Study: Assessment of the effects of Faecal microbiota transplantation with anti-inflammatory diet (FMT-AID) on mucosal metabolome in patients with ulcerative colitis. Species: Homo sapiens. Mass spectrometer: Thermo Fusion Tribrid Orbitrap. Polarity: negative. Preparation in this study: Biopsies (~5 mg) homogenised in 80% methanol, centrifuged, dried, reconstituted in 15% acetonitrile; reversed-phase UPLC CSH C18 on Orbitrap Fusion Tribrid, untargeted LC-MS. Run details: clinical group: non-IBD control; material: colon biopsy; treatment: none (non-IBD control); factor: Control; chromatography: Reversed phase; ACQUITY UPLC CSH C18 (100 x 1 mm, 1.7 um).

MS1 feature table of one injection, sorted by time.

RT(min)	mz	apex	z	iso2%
11.08	168.9893	7.1e3	-	-
11.11	530.3021	1.2e5	1	31
11.11	590.3465	1.1e5	1	-
11.11	468.1827	2.5e4	-	-
11.11	584.3570	2.0e4	-	-
11.11	135.0823	1.9e4	-	-
11.11	123.0086	8.7e3	-	-
11.14	271.2280	1.0e5	1	-
11.14	947.6120	5.0e4	-	-
11.14	552.2041	3.1e4	-	-
11.14	368.2809	3.0e4	-	-
11.14	973.6280	1.9e4	-	-
11.14	133.0141	1.6e4	-	-
11.14	313.2751	1.2e4	-	-
11.17	520.2658	8.6e4	1	-
11.17	452.3026	2.3e4	-	-
11.17	383.3532	1.6e4	-	-
11.17	515.2815	1.0e4	-	-
11.20	393.2779	1.2e5	1	30
11.20	451.2831	1.0e5	-	-
11.20	513.3224	4.5e4	1	-
11.20	381.1741	4.2e4	-	-
11.20	435.2882	3.6e4	-	-
11.20	381.3376	3.5e4	1	-
11.20	321.2436	2.3e4	-	-
11.20	748.5301	1.6e4	1	-
11.20	429.1801	1.0e4	-	-
11.20	103.0035	9.7e3	-	-
11.20	776.5608	7.5e3	-	-
11.23	700.5296	4.0e4	1	-
11.23	698.5136	3.8e4	1	-
11.23	766.5404	3.6e4	-	-
11.23	744.5555	3.2e4	1	-
11.23	424.2554	2.7e4	-	-
11.23	299.2018	1.9e4	-	-
11.23	325.1963	1.8e4	-	-
11.23	728.5607	1.6e4	-	-
11.23	457.2272	1.4e4	-	-
11.23	421.2724	1.3e4	-	-
11.23	339.2122	1.2e4	-	-
11.23	135.0298	9.9e3	-	-
11.23	333.2683	7.8e3	-	-
11.26	173.5384	6.1e4	-	-
11.26	634.3342	6.1e4	1	-
11.26	556.3178	3.7e4	-	-
11.26	506.3253	2.5e4	-	-
11.26	566.3726	2.5e4	-	-
11.26	558.3143	1.2e4	-	-
11.26	638.2772	8.1e3	-	-
11.29	448.2835	4.5e4	1	-
11.29	717.4101	2.8e4	1	-
11.29	90.9939	2.4e4	-	-
11.29	342.2650	2.0e4	-	-
11.29	652.2928	1.8e4	-	-
11.29	999.6439	1.7e4	-	-
11.32	731.4049	1.2e5	1	30
11.32	77.2697	1.1e5	-	-
11.32	741.4337	6.0e4	1	-
11.32	77.3812	4.9e4	-	-
11.32	758.4242	3.8e4	1	-
11.32	304.0838	3.6e4	-	-
11.32	77.2704	3.0e4	-	-
11.32	119.5731	2.0e4	-	-
11.32	479.2771	1.8e4	-	-
11.32	437.3269	1.6e4	-	-
11.32	119.5745	9.8e3	-	-
11.32	701.5133	9.2e3	-	-
11.35	478.3146	6.5e4	1	-
11.35	578.2194	5.7e4	1	-
11.35	478.4162	3.2e4	-	-
11.35	957.5966	2.5e4	-	-
11.35	478.3204	2.4e4	-	-
11.35	608.2519	2.0e4	-	-
11.35	478.4061	1.9e4	-	-
11.35	695.4572	1.5e4	-	-
11.35	827.3801	9.9e3	-	-
11.35	462.2992	8.0e3	-	-
11.38	297.2437	1.1e5	-	-
11.38	361.2154	2.7e4	-	-
11.38	322.0943	2.7e4	-	-
11.38	478.3275	1.9e4	-	-
11.38	337.3114	1.3e4	-	-
11.38	614.2690	1.2e4	-	-
11.38	761.5623	9.6e3	-	-
11.38	285.0917	7.9e3	-	-
11.38	225.0170	6.9e3	-	-
11.41	331.2644	6.7e4	1	-
11.41	616.3623	3.7e4	-	-
11.41	434.3043	2.1e4	-	-
11.44	344.2808	4.3e4	-	-
11.44	436.3827	2.1e4	-	-
11.47	536.2087	5.5e4	1	-
11.47	873.5747	2.6e4	-	-
11.47	109.0705	1.7e4	-	-
11.47	205.0718	1.0e4	-	-
11.47	102.9377	8.6e3	-	-
11.47	240.0808	7.5e3	-	-
11.49	436.2658	7.3e4	-	-
11.49	409.2724	4.0e4	-	-
11.49	486.2991	4.0e4	-	-
11.49	91.0132	2.8e4	-	-
11.49	321.2437	2.6e4	-	-
11.49	401.1428	2.6e4	-	-
11.49	566.2415	2.3e4	-	-
11.49	257.2276	2.1e4	-	-
11.49	436.3064	2.0e4	-	-
11.49	369.2051	1.9e4	-	-
11.49	431.1756	1.7e4	-	-
11.49	488.1513	1.3e4	-	-
11.49	227.2017	1.2e4	-	-
11.49	327.2908	1.1e4	-	-
11.49	325.2499	1.0e4	-	-
11.52	468.3098	7.8e4	1	-
11.52	400.3432	2.1e4	-	-
11.52	368.2809	1.3e4	-	-
11.52	130.9288	1.2e4	-	-
11.55	209.0948	8.4e4	-	-
11.55	277.2174	6.5e4	1	-
11.55	265.1569	3.0e4	-	-
11.55	326.2702	2.0e4	-	-
11.55	760.5587	2.0e4	-	-
11.55	376.2342	1.8e4	-	-
11.55	534.2815	1.3e4	-	-
11.55	832.6088	1.3e4	-	-
11.55	772.5297	1.2e4	-	-
11.55	773.5341	1.2e4	-	-
11.55	572.2584	9.8e3	-	-
11.55	381.2320	9.6e3	-	-
11.55	339.2536	9.0e3	-	-
11.55	377.1426	7.9e3	-	-
11.58	802.5612	8.8e4	1	-
11.58	418.2447	7.3e4	-	-
11.58	826.5613	7.1e4	1	-
11.58	716.5241	5.1e4	1	-
11.58	437.2677	4.3e4	1	-
11.58	433.2725	4.0e4	-	-
11.58	788.5455	3.7e4	1	-
11.58	568.4949	2.8e4	-	-
11.58	508.3410	2.2e4	-	-
11.58	375.2754	2.2e4	-	-
11.58	112.0515	2.2e4	-	-
11.58	452.2868	2.1e4	-	-
11.58	830.5934	2.1e4	-	-
11.58	408.2159	2.0e4	-	-
11.58	392.2083	1.9e4	-	-
11.58	478.3302	1.9e4	-	-
11.58	776.5440	1.7e4	-	-
11.58	800.5453	1.7e4	-	-
11.58	325.1984	1.6e4	-	-
11.58	445.2725	1.5e4	-	-
11.58	515.3048	1.2e4	-	-
11.58	405.2412	1.2e4	-	-
11.58	596.3937	1.0e4	-	-
11.58	300.2626	9.3e3	-	-
11.58	268.9831	9.0e3	-	-
11.58	583.5138	8.7e3	-	-
11.61	506.2875	3.2e4	-	-
11.61	550.3518	2.5e4	-	-
11.61	312.9729	2.2e4	-	-
11.61	690.6051	1.1e4	-	-
11.61	741.5277	8.4e3	-	-
11.64	489.2531	1.8e4	-	-
11.64	496.2681	1.2e4	-	-
11.64	360.2677	1.1e4	-	-
11.67	370.2965	6.9e4	1	-
11.67	443.2478	3.8e4	-	-
11.67	298.2471	1.5e4	-	-
11.67	472.2459	8.1e3	-	-
11.70	530.2866	1.3e5	1	-
11.70	341.1794	5.9e4	1	-
11.70	580.4950	5.6e4	1	-
11.70	580.3623	5.0e4	1	-
11.70	562.2244	3.6e4	1	-
11.70	621.3062	1.8e4	-	-
11.70	453.2622	1.6e4	-	-
11.70	353.1795	1.5e4	-	-
11.70	328.1623	1.5e4	-	-
11.70	262.9761	1.4e4	-	-
11.70	299.1603	1.3e4	-	-
11.70	311.1581	1.3e4	-	-
11.70	569.4984	1.1e4	-	-
11.70	831.5964	1.1e4	-	-
11.70	379.2687	1.1e4	-	-
11.70	855.5964	1.0e4	-	-
11.70	182.0458	9.8e3	-	-
11.70	467.2780	8.6e3	-	-
11.73	146.9232	8.7e4	-	-
11.73	382.1455	2.6e4	-	-
11.73	548.4088	2.5e4	1	-
11.73	253.2174	2.1e4	-	-
11.73	440.1510	1.8e4	-	-
11.73	130.9277	1.5e4	-	-
11.73	598.2742	1.4e4	-	-
11.73	309.1017	1.1e4	-	-
11.76	571.2891	1.1e5	1	-
11.76	492.3097	8.4e4	1	-
11.76	597.3050	8.1e4	1	-
11.76	592.2572	3.7e4	-	-
11.76	401.1481	2.9e4	-	-
11.76	510.2924	2.7e4	-	-
11.76	530.3254	1.8e4	-	-
11.76	353.1428	1.6e4	-	-
11.76	589.3862	1.1e4	-	-
11.76	805.2200	1.1e4	-	-
11.76	393.2411	1.0e4	-	-
11.76	585.3047	9.2e3	-	-
11.79	619.2892	9.9e4	1	-
11.79	494.3254	2.8e4	-	-
11.79	548.2978	2.5e4	-	-
11.79	355.1951	2.2e4	-	-
11.79	719.2739	1.9e4	-	-
11.79	854.5930	1.9e4	-	-
11.79	537.3261	1.7e4	-	-
11.79	441.1267	1.7e4	-	-
11.79	570.4660	1.4e4	-	-
11.79	311.1799	1.3e4	-	-
11.79	622.4091	1.3e4	-	-
11.79	353.3062	1.1e4	-	-
11.79	138.0195	1.1e4	-	-
11.79	403.1436	1.1e4	-	-
11.79	666.4409	1.0e4	-	-
11.79	257.0491	1.0e4	-	-
11.79	168.0302	1.0e4	-	-
11.79	777.5479	9.9e3	-	-
11.82	595.2893	4.5e4	1	-
11.82	409.2362	3.8e4	1	-
11.82	325.1753	1.3e4	-	-
11.82	289.1481	1.2e4	-	-
11.82	143.0712	9.5e3	-	-
11.85	148.9187	4.4e4	-	-
11.85	407.1876	3.9e4	-	-
11.85	391.2622	3.5e4	-	-
11.85	523.2873	2.4e4	-	-
11.85	130.9410	1.7e4	-	-
11.85	518.2867	1.7e4	-	-
11.85	578.3467	1.4e4	-	-
11.85	104.9288	1.3e4	-	-
11.85	365.2464	9.6e3	-	-
11.88	146.9232	1.0e5	-	-
11.88	393.1719	6.4e4	1	-
11.88	379.1562	5.4e4	1	-
11.88	322.8869	4.7e4	-	-
11.88	173.5395	3.8e4	-	-
11.88	102.9333	3.5e4	-	-
11.88	369.1743	2.3e4	-	-
11.88	367.1586	2.1e4	-	-
11.88	455.1425	2.0e4	-	-
11.88	155.0016	2.0e4	-	-
11.88	498.2896	1.9e4	-	-
11.88	550.3153	1.7e4	-	-
11.88	544.2679	1.4e4	-	-
11.88	333.1356	1.4e4	-	-
11.88	608.2522	1.2e4	-	-
11.88	362.9698	1.1e4	-	-
11.88	232.9319	1.0e4	-	-
11.88	117.9362	1.0e4	-	-
11.91	194.9243	7.2e4	-	-
11.91	160.9768	2.3e4	-	-
11.91	148.9389	2.1e4	-	-
11.91	510.2533	2.1e4	-	-
11.91	172.9579	1.9e4	-	-
11.91	174.9603	1.4e4	-	-
11.91	83.9307	1.1e4	-	-
11.91	196.9219	1.1e4	-	-
11.91	383.1537	1.1e4	-	-
11.91	397.2056	9.5e3	-	-
11.94	132.9424	7.4e4	-	-
11.94	91.0052	3.2e4	-	-
11.94	226.9661	2.3e4	-	-
11.94	218.9724	2.1e4	-	-
11.94	365.1405	1.8e4	-	-
11.94	159.9468	1.8e4	-	-
11.94	528.2638	1.7e4	-	-
11.94	213.0227	1.6e4	-	-
11.94	502.8596	1.4e4	-	-
11.94	288.9367	1.3e4	-	-
11.94	218.9635	1.3e4	-	-
11.94	213.9639	1.2e4	-	-
11.94	285.0917	1.1e4	-	-
11.94	301.1118	1.0e4	-	-
11.94	174.9301	9.1e3	-	-
11.97	113.9261	1.2e5	-	-
11.97	244.9716	8.3e4	-	-
11.97	138.8691	4.8e4	-	-
11.97	190.8908	4.2e4	-	-
11.97	194.9059	4.2e4	-	-
11.97	500.2785	3.6e4	-	-
11.97	202.9184	3.4e4	-	-
11.97	146.9008	3.3e4	-	-
11.97	216.9767	2.1e4	-	-
11.97	262.9119	2.0e4	-	-
11.97	207.0122	1.9e4	-	-
11.97	208.9215	1.9e4	-	-
11.97	324.8825	1.9e4	-	-
11.97	197.0092	1.7e4	-	-
11.97	100.9448	1.6e4	-	-
11.97	148.8996	1.5e4	-	-
11.97	115.9345	1.5e4	-	-
11.97	130.9608	1.5e4	-	-
11.97	192.8898	1.5e4	-	-
11.97	174.9604	1.4e4	-	-
11.97	302.6337	1.3e4	-	-
11.97	434.8720	1.3e4	-	-
11.97	325.1483	1.1e4	-	-
11.97	126.9791	1.1e4	-	-
11.97	204.9813	1.0e4	-	-
12.00	128.9496	1.3e5	-	-
12.00	136.8720	1.3e5	-	-
12.00	178.8650	1.2e5	-	-
12.00	134.8751	1.0e5	-	-
12.00	198.9227	9.4e4	-	-
12.00	154.9327	7.8e4	-	-
12.00	200.9196	5.8e4	-	-
12.00	182.8590	5.5e4	-	-
12.00	188.8938	4.9e4	-	-
12.00	156.9296	4.5e4	-	-
12.00	266.9102	4.4e4	-	-
12.00	144.9039	3.7e4	-	-
12.00	182.8608	3.6e4	-	-
12.00	110.9428	3.4e4	-	-
12.00	138.8708	3.3e4	-	-
12.00	184.8577	3.3e4	-	-
12.00	158.9284	3.2e4	-	-
12.00	268.9071	2.9e4	-	-
12.00	328.8807	2.8e4	-	-
12.00	256.8814	2.2e4	-	-
12.00	258.8784	2.0e4	-	-
12.00	140.8678	2.0e4	-	-
12.00	402.8852	1.9e4	-	-
12.00	270.9059	1.9e4	-	-
12.00	514.2854	1.7e4	-	-
12.00	330.8776	1.5e4	-	-
12.00	114.9386	1.5e4	-	-
12.00	330.8992	1.4e4	-	-
12.00	308.9698	1.4e4	-	-
12.00	311.9346	1.3e4	-	-
12.00	396.8682	1.2e4	-	-
12.03	98.9390	1.1e5	-	-
12.03	372.9015	9.3e4	-	-
12.03	102.9318	7.5e4	-	-
12.03	174.8290	5.7e4	-	-
12.03	133.9234	5.4e4	-	-
12.03	145.9235	3.9e4	-	-
12.03	390.8744	3.2e4	-	-
12.03	334.8977	2.3e4	-	-
12.03	176.8260	2.1e4	-	-
12.03	323.1248	1.5e4	-	-
12.03	197.8522	1.3e4	-	-
12.03	243.0333	1.2e4	-	-
12.03	336.8948	1.1e4	-	-
12.03	324.8690	1.0e4	-	-
12.03	250.8877	9.6e3	-	-
12.03	191.9188	8.4e3	-	-
12.06	440.8891	6.9e4	-	-
12.06	117.9189	6.6e4	-	-
12.06	260.9164	5.4e4	-	-
12.06	508.8765	4.3e4	-	-
12.06	328.9039	4.2e4	-	-
12.06	166.9941	3.7e4	-	-
12.06	294.9539	3.0e4	-	-
12.06	174.8273	2.9e4	-	-
12.06	224.0619	2.8e4	-	-
12.06	204.9566	2.6e4	-	-
12.06	238.0776	2.6e4	-	-
12.06	130.9289	2.5e4	-	-
12.06	458.8617	2.4e4	-	-
12.06	396.8913	2.2e4	-	-
12.06	234.9119	1.9e4	-	-
12.06	117.9248	1.9e4	-	-
12.06	115.9229	1.7e4	-	-
12.06	266.9193	1.5e4	-	-
12.06	134.9217	1.3e4	-	-
12.06	570.8472	1.3e4	-	-
12.06	68.9955	1.2e4	-	-
12.06	246.9366	1.2e4	-	-
12.06	156.9964	1.2e4	-	-
12.06	244.9479	9.5e3	-	-
12.09	378.9185	1.3e5	-	-
12.09	246.0750	7.4e4	2	-
12.09	154.9741	6.7e4	-	-
12.09	198.9316	4.9e4	-	-
12.09	185.0383	3.8e4	-	-
12.09	315.1274	3.2e4	2	-
12.09	287.6119	2.6e4	-	-
12.09	136.8944	1.5e4	-	-
12.09	231.5533	1.3e4	-	-
12.09	266.6065	1.1e4	-	-
12.09	414.8898	1.1e4	-	-
12.09	392.8700	1.1e4	-	-
12.09	398.8869	9.4e3	-	-
12.09	239.0852	8.8e3	-	-
12.09	162.9339	7.5e3	-	-
12.12	260.9023	4.3e4	-	-
12.12	242.9759	2.9e4	-	-
12.12	91.0132	2.7e4	-	-
12.12	328.8896	2.4e4	-	-
12.12	262.0700	1.7e4	-	-
12.12	233.0671	1.5e4	-	-
12.12	320.9533	1.4e4	-	-
12.12	316.1350	1.4e4	-	-
